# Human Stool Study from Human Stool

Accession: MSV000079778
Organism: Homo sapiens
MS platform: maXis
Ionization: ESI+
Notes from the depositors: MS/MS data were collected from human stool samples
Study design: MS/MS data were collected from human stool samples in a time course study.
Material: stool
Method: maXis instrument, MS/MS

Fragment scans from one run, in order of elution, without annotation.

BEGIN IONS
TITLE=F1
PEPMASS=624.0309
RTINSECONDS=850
624.031 3
622.029 100
558.015 4
541.011 2
540.006 18
478.984 1
477.989 7
475.990 4
457.983 1
455.988 5
416.957 1
415.972 3
413.976 2
395.968 1
393.972 4
352.946 1
351.961 2
331.952 1
END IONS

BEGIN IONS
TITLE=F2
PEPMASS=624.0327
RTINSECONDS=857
624.029 3
622.124 2
622.030 100
602.023 1
558.017 6
541.012 2
540.006 13
477.989 6
475.995 3
457.986 1
455.987 3
415.974 2
413.976 2
393.971 3
351.962 1
331.951 2
290.926 2
289.944 1
END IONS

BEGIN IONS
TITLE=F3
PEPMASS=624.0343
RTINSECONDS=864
624.031 4
622.030 100
558.016 5
541.008 2
540.005 15
478.990 2
477.989 6
475.994 3
455.988 3
415.974 3
413.978 2
395.962 2
393.968 4
353.955 1
351.958 2
331.955 2
289.942 2
269.931 1
END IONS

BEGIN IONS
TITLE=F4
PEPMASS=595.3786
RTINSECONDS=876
595.382 100
593.679 11
592.674 7
538.061 8
479.289 10
345.232 10
327.229 14
322.251 9
317.215 7
301.140 18
295.152 7
293.210 9
285.104 8
266.141 7
202.034 7
185.034 8
183.009 7
132.999 7
END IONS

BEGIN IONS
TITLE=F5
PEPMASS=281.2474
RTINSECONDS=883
235.882 14
223.203 11
197.145 8
189.877 7
184.894 8
169.100 10
163.146 19
151.989 8
150.024 13
149.024 100
143.088 9
135.119 17
133.975 8
128.075 10
121.100 14
121.028 29
107.090 7
91.055 8
END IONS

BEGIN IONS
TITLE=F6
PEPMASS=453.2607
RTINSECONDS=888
453.261 100
451.303 13
451.239 15
396.186 10
357.184 11
328.158 13
325.155 11
314.984 10
281.974 13
277.211 11
276.127 12
189.001 11
184.889 10
167.146 11
165.992 11
165.025 10
120.906 10
110.062 14
END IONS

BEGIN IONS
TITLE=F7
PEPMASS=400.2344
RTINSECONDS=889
316.177 58
287.108 83
255.182 57
210.167 63
206.974 59
204.022 55
203.892 55
199.078 57
189.036 59
167.028 55
142.996 61
141.020 58
135.118 55
133.993 69
121.061 59
116.987 76
115.965 100
99.079 58
END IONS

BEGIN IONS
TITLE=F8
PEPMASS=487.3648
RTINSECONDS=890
487.360 100
445.329 8
340.196 10
337.184 8
319.253 7
319.040 9
315.235 11
305.164 20
263.105 8
227.081 7
211.893 8
185.007 8
169.048 7
156.127 7
142.939 8
124.970 7
122.960 8
71.994 7
END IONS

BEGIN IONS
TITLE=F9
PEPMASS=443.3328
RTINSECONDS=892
443.334 100
426.973 10
400.235 10
395.272 11
327.221 11
326.181 11
312.130 12
245.181 11
243.079 10
189.005 20
163.146 12
153.023 12
146.908 11
133.986 10
133.106 10
123.042 12
109.098 11
98.982 12
END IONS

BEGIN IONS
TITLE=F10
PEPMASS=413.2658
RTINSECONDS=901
413.270 80
410.469 100
371.207 39
301.139 74
299.254 47
298.340 38
287.131 38
276.031 41
273.031 38
272.063 40
217.104 40
175.084 43
175.010 43
174.012 39
166.161 55
156.040 50
153.003 38
125.054 49
END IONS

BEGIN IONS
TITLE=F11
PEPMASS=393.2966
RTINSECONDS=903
331.180 12
205.009 15
203.016 12
201.041 16
199.027 17
176.979 12
174.990 20
173.007 18
170.993 27
157.023 16
156.987 14
150.027 26
149.023 100
145.017 14
139.006 21
134.098 12
131.000 12
116.970 13
END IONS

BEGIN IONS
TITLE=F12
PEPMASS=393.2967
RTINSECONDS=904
393.292 23
349.189 19
331.179 16
314.166 11
313.167 18
199.024 14
191.023 12
189.009 15
185.013 13
184.985 27
177.004 21
174.989 36
173.010 14
167.034 13
158.993 18
150.028 24
149.023 100
134.097 12
END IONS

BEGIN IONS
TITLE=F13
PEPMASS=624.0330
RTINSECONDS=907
624.032 4
622.028 100
558.013 4
540.006 14
477.990 6
475.998 4
457.982 2
455.988 2
415.974 3
414.971 2
413.976 4
393.969 4
332.938 2
329.961 2
290.928 2
289.948 2
269.937 2
204.969 2
END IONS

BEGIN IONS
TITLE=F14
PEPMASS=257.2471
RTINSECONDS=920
251.908 12
234.903 15
233.901 24
230.886 17
228.892 53
215.887 26
212.878 16
211.883 15
210.885 39
204.867 13
202.867 17
195.880 16
194.868 12
192.872 27
185.883 11
135.970 17
117.961 14
115.964 100
END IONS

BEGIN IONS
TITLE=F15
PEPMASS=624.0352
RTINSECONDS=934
624.033 2
622.029 100
558.014 6
541.009 2
540.007 15
477.987 6
475.994 4
457.986 1
455.985 4
415.971 2
413.975 3
393.972 3
353.958 2
351.958 2
349.961 2
331.951 2
291.939 1
246.919 1
END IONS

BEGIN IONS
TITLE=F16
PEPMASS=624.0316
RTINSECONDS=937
624.032 4
622.029 100
558.018 6
541.010 4
540.006 19
477.990 8
475.994 3
457.982 1
455.987 4
433.982 2
415.972 3
413.975 4
393.969 4
351.956 2
331.954 3
289.941 2
269.936 2
204.977 2
END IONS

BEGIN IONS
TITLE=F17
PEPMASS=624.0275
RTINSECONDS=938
624.030 3
622.028 100
558.016 6
541.007 2
540.008 14
477.991 6
475.991 4
457.983 1
455.986 3
415.970 3
413.980 3
393.967 3
353.954 2
351.957 2
331.953 3
291.940 2
289.941 2
269.936 1
END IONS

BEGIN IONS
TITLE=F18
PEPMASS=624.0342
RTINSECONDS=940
624.034 3
622.029 100
559.017 2
558.017 5
541.010 2
540.004 20
478.995 2
477.988 9
475.991 3
455.986 5
415.972 3
413.973 3
393.970 6
353.958 2
333.953 2
331.953 2
329.954 2
289.943 2
END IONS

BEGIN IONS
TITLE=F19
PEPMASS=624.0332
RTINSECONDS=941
624.038 3
622.029 100
559.019 1
558.017 4
541.006 2
540.006 11
477.987 5
475.990 3
455.986 3
415.974 1
413.976 2
393.969 5
391.971 1
351.960 2
331.953 2
291.941 1
290.926 1
289.942 2
END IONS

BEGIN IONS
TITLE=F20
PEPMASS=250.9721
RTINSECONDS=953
227.962 5
223.094 5
220.905 5
204.878 5
187.871 6
185.137 6
184.103 5
182.883 6
154.976 7
149.943 5
137.961 5
136.005 5
133.971 27
132.976 6
131.976 7
115.960 100
113.963 16
97.989 9
END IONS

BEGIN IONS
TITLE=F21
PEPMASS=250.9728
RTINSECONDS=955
234.841 7
207.888 6
191.941 10
185.922 6
176.938 7
168.906 7
150.947 6
134.973 6
133.969 35
133.883 7
125.083 7
118.002 6
117.959 10
115.960 100
113.965 16
97.993 14
97.970 6
80.960 6
END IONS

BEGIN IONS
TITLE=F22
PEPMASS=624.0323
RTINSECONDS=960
624.035 3
622.029 100
558.016 4
541.005 2
540.005 16
477.989 6
475.991 4
457.981 1
455.986 2
415.975 2
413.980 2
393.970 4
353.954 1
351.960 1
331.953 3
291.941 1
290.927 1
289.942 1
END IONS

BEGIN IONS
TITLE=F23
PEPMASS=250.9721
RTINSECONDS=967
241.869 6
236.186 7
203.938 6
190.874 8
185.935 6
180.894 7
172.931 6
170.955 7
167.914 8
144.959 5
137.891 6
133.969 45
116.962 8
115.960 100
113.966 10
107.030 6
98.986 6
97.992 8
END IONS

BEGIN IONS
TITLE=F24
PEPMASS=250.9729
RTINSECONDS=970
185.926 9
180.939 5
173.876 5
168.914 5
165.002 5
163.952 6
154.018 6
151.979 6
138.969 6
137.889 5
134.978 5
133.970 45
132.902 5
118.040 5
117.959 12
115.962 100
113.963 13
97.886 7
END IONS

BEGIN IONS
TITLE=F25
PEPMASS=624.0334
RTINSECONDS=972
624.034 2
622.029 100
558.016 5
541.007 2
540.005 13
477.987 6
475.993 3
455.985 3
415.971 3
413.976 2
393.970 3
391.974 1
351.959 1
331.953 2
311.947 1
289.943 1
269.936 1
186.962 1
END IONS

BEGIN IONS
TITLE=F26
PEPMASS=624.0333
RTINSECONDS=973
624.032 3
622.029 100
559.015 1
558.017 5
541.011 2
540.004 15
478.994 2
477.989 5
475.993 4
457.977 1
455.987 3
415.972 2
413.976 2
393.971 4
373.965 1
353.956 1
351.960 1
331.953 2
END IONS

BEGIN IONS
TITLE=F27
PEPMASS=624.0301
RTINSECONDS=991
624.032 3
622.028 100
558.015 5
541.005 2
540.006 13
477.989 6
475.994 4
455.986 3
415.972 2
413.975 2
393.970 3
373.963 1
351.959 2
333.947 1
331.952 2
311.944 1
289.942 2
END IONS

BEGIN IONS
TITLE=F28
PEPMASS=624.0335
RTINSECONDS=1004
624.033 3
622.029 100
558.016 5
541.008 2
540.005 16
478.983 2
477.988 6
475.992 4
457.982 1
455.986 3
415.971 3
413.973 3
393.971 4
373.962 1
351.961 2
331.953 2
291.938 1
289.941 2
END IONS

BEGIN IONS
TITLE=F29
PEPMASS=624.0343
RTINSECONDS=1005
624.035 3
622.028 100
558.015 5
541.006 2
540.005 14
477.987 6
475.993 4
455.987 4
415.971 3
413.976 2
393.969 4
353.956 2
352.945 1
351.958 2
331.952 2
290.924 2
289.942 2
287.946 1
END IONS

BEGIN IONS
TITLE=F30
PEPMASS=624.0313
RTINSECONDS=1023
624.032 3
622.028 100
559.019 1
558.015 4
541.011 1
540.004 13
477.988 6
475.993 3
457.986 1
455.985 4
415.973 3
413.975 3
393.969 4
373.965 1
352.943 1
351.958 2
331.951 2
289.943 1
END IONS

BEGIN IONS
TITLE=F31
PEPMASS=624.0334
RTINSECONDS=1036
624.033 3
622.029 100
558.016 6
541.007 2
540.006 15
478.990 1
477.988 6
475.990 4
457.982 2
455.986 3
415.973 2
413.975 3
393.970 4
353.954 1
351.959 2
331.954 2
290.927 1
289.943 1
END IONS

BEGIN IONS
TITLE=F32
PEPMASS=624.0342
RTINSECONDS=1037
624.031 3
622.029 100
558.015 5
541.008 3
540.006 17
477.987 7
475.993 3
457.981 1
455.988 3
415.971 3
413.975 3
393.970 4
351.959 2
331.952 2
329.957 1
289.943 2
248.978 1
125.992 1
END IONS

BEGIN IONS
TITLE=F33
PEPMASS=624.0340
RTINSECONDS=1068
624.034 3
622.029 100
602.019 2
558.017 5
541.009 2
540.005 15
477.987 7
475.993 5
457.981 1
455.987 5
415.972 2
413.974 3
395.964 2
393.970 4
351.958 2
331.953 3
289.942 1
269.936 1
END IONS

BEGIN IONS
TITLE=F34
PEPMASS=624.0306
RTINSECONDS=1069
624.031 4
622.029 100
558.013 7
541.008 2
540.005 15
477.987 5
475.995 3
455.986 3
415.970 2
413.975 3
395.964 1
393.969 4
351.962 2
331.953 3
309.952 1
290.930 1
289.942 2
287.946 1
END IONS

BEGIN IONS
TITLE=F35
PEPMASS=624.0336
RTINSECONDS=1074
624.031 4
622.029 100
558.015 5
541.008 2
540.006 16
477.989 8
475.992 4
457.984 2
455.987 4
415.971 3
413.973 2
395.964 1
393.970 4
391.975 2
351.959 3
331.955 3
290.924 1
269.934 2
END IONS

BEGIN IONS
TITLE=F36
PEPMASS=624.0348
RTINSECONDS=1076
624.032 3
622.029 100
558.014 5
541.005 2
540.006 12
477.992 6
475.994 4
457.979 1
455.987 2
415.970 3
413.973 2
411.982 1
393.971 4
353.961 1
351.961 1
331.954 1
309.951 1
289.943 1
END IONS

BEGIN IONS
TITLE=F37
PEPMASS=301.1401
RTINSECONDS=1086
296.790 31
285.297 29
284.295 100
211.110 33
203.140 45
185.016 26
184.953 27
176.106 33
175.034 29
172.960 29
160.116 28
149.887 25
145.111 40
106.091 25
102.092 29
95.094 28
87.902 28
70.989 30
END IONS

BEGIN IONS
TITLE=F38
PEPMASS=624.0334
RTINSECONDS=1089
624.033 3
622.029 100
558.016 6
541.006 2
540.005 14
495.997 1
478.989 1
477.988 5
475.994 4
457.988 1
455.987 3
415.973 3
413.977 2
393.970 3
353.956 1
331.954 2
292.918 1
289.945 1
END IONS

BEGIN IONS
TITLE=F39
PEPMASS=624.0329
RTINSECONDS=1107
624.033 3
622.029 100
558.018 4
541.005 2
540.005 13
494.003 1
477.988 6
475.995 4
455.985 4
415.973 3
413.977 4
393.968 4
354.933 1
351.960 2
331.953 3
329.955 2
289.940 2
287.946 1
END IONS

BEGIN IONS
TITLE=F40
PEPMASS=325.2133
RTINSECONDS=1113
325.213 100
323.237 14
285.275 14
263.896 14
256.897 15
253.199 16
245.884 14
245.197 15
236.884 14
234.905 14
175.153 13
173.987 14
173.012 23
168.006 13
149.023 33
146.848 14
143.082 13
131.078 15
END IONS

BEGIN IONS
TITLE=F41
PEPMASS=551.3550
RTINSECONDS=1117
551.356 100
478.998 5
466.248 5
454.750 5
345.251 6
332.983 5
327.229 9
319.190 5
297.126 5
293.206 5
292.794 5
283.164 5
271.211 5
246.066 5
244.948 5
199.093 6
186.088 5
170.140 5
END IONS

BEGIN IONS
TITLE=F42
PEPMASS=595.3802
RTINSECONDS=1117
595.381 100
420.016 12
361.226 11
325.218 10
323.217 13
319.229 10
317.204 11
314.220 12
309.177 9
301.137 39
295.983 10
294.215 10
291.927 13
185.043 10
179.017 12
149.024 14
141.082 11
133.973 9
END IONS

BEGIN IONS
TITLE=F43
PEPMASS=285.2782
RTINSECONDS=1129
283.208 60
269.224 53
233.903 91
230.867 61
228.896 52
222.865 51
220.865 59
208.123 58
204.864 52
201.058 87
187.170 53
163.113 68
159.116 78
149.133 82
147.118 61
135.119 59
135.083 100
45.068 50
END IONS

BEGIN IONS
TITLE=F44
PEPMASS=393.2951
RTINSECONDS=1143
393.294 9
367.197 9
313.169 11
217.037 10
209.080 13
187.025 11
181.054 7
174.992 13
170.997 21
165.000 8
158.994 12
153.003 8
150.028 12
149.024 100
148.813 8
145.999 8
140.983 8
130.999 14
END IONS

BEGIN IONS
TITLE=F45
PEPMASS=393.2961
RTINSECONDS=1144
393.292 13
209.084 9
199.028 17
198.997 13
191.017 16
189.008 9
174.990 14
173.011 22
170.993 13
167.037 12
158.995 15
149.023 100
145.018 12
131.004 17
125.052 9
121.030 10
116.975 8
98.964 9
END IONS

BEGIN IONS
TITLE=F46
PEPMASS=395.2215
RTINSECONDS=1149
331.175 44
313.167 32
199.025 31
199.001 37
191.016 30
189.005 75
187.026 40
187.003 28
185.010 58
184.985 39
174.989 100
173.010 52
170.995 64
158.995 51
157.016 36
145.015 28
143.000 35
116.973 38
END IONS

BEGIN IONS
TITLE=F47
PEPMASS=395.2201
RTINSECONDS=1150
367.197 28
313.167 29
213.042 26
199.003 27
189.005 93
186.981 32
185.010 34
184.986 61
177.005 26
176.985 41
174.989 100
173.011 59
170.993 79
167.037 31
160.989 32
158.995 85
157.019 33
156.981 29
END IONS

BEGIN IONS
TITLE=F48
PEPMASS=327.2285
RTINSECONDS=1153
327.228 100
325.236 13
253.920 21
238.879 14
235.893 18
233.903 17
228.892 13
220.867 17
217.883 17
212.922 13
212.882 13
210.884 14
194.869 15
192.877 14
174.989 18
133.102 12
129.988 13
115.964 17
END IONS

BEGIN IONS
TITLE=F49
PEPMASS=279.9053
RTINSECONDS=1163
236.880 11
235.882 10
226.894 18
223.896 14
218.871 9
217.867 12
213.076 13
208.892 16
207.886 16
200.873 10
199.872 9
190.873 11
186.886 10
157.017 11
149.024 100
145.961 12
134.106 10
111.082 10
END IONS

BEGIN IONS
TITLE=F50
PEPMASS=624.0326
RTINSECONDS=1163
624.039 3
622.028 100
558.014 7
541.006 3
540.006 16
477.987 6
475.995 3
455.989 2
415.974 2
413.980 3
395.963 2
393.969 4
373.962 1
353.953 2
351.957 3
331.954 2
329.955 2
125.989 1
END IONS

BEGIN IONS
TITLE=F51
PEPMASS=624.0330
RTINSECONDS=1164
624.031 2
622.030 100
558.017 5
541.010 2
540.117 2
540.005 13
477.988 5
475.992 3
455.986 3
416.959 1
415.971 5
413.977 4
393.971 3
351.956 1
333.948 2
331.950 2
329.959 1
289.945 1
END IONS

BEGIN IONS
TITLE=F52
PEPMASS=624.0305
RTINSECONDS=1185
624.034 3
622.028 100
559.018 1
558.015 5
541.008 2
540.006 13
477.987 5
475.993 4
455.986 3
415.971 2
413.976 2
393.971 4
331.954 3
311.944 1
290.926 1
289.942 1
274.931 1
END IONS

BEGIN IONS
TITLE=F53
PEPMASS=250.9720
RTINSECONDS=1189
231.146 9
226.946 9
226.901 9
206.888 12
204.941 8
197.874 9
188.968 8
168.927 10
159.014 8
146.974 9
133.970 51
132.974 12
118.947 9
117.960 8
115.962 100
114.964 18
97.992 8
81.923 10
END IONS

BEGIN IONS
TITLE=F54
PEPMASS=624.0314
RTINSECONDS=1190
624.032 3
622.029 100
558.017 4
541.008 2
540.005 15
477.989 6
475.992 5
455.987 4
415.973 2
413.977 2
393.970 4
353.955 1
352.943 1
351.958 2
331.953 3
291.938 1
289.942 2
125.991 1
END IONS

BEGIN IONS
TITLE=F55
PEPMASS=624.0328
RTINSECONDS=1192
624.031 3
622.029 100
558.015 5
541.004 1
540.005 11
478.991 1
477.988 6
475.993 3
455.987 3
415.972 1
413.974 3
393.972 3
373.963 2
351.959 2
331.953 3
292.925 1
289.944 2
287.951 1
END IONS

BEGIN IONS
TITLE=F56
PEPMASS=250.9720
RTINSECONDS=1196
194.888 8
190.940 7
185.936 9
185.094 6
169.829 7
167.920 13
150.901 7
143.079 7
140.921 7
133.972 35
128.893 6
119.051 6
117.959 11
116.962 11
115.961 100
115.865 6
113.967 7
99.988 12
END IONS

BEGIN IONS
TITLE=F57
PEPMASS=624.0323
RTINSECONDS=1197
624.033 3
622.029 100
558.015 4
541.009 2
540.005 12
477.988 5
475.993 3
457.981 2
455.987 3
415.971 2
413.978 2
393.970 3
351.957 2
333.948 1
331.953 2
311.944 1
290.927 1
269.938 1
END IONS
